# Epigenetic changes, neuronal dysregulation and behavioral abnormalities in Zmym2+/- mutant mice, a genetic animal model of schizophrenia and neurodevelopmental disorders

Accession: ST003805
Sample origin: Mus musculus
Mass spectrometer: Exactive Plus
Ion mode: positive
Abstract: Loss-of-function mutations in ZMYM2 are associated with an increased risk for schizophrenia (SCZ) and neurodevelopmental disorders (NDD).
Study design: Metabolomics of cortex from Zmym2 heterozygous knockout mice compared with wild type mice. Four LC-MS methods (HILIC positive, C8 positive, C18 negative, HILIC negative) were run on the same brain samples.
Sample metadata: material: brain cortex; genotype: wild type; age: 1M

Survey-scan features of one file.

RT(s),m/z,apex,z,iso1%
516,624.505,4.3e5,-,-
516,880.583,4.1e5,-,-
516,423.263,3.0e5,-,-
516,339.345,2.3e5,-,-
516,866.626,2.0e5,-,-
516,397.331,1.9e5,-,-
516,747.516,1.6e5,-,-
516,747.601,3.1e5,-,-
517,865.527,7.1e5,1,65
517,816.620,5.1e5,-,-
517,838.539,2.7e5,-,-
517,823.528,2.6e5,-,-
517,343.295,2.1e5,-,-
517,221.750,1.4e5,-,-
517,796.524,5.0e5,1,54
517,515.413,4.0e5,-,-
517,848.537,3.2e5,-,-
517,816.551,7.0e5,2,58
518,806.057,6.4e5,-,-
518,795.523,3.9e5,-,-
518,890.573,3.1e5,-,-
518,738.503,2.8e5,-,-
518,822.526,6.0e5,-,-
518,873.543,5.2e5,-,-
518,586.438,3.2e5,-,-
518,690.543,3.0e5,-,-
518,779.544,2.8e5,2,140
518,769.053,2.4e5,-,-
519,792.516,6.9e5,-,-
519,821.526,6.6e5,-,-
519,782.061,6.3e5,-,-
519,801.540,4.1e5,-,-
519,794.521,2.2e5,-,-
519,802.546,3.4e5,-,-
519,795.061,3.1e5,-,-
519,780.519,3.4e5,2,74
519,599.503,2.4e5,-,-
520,787.582,3.5e5,-,-
520,864.554,2.7e5,-,-
520,410.762,5.2e5,2,52
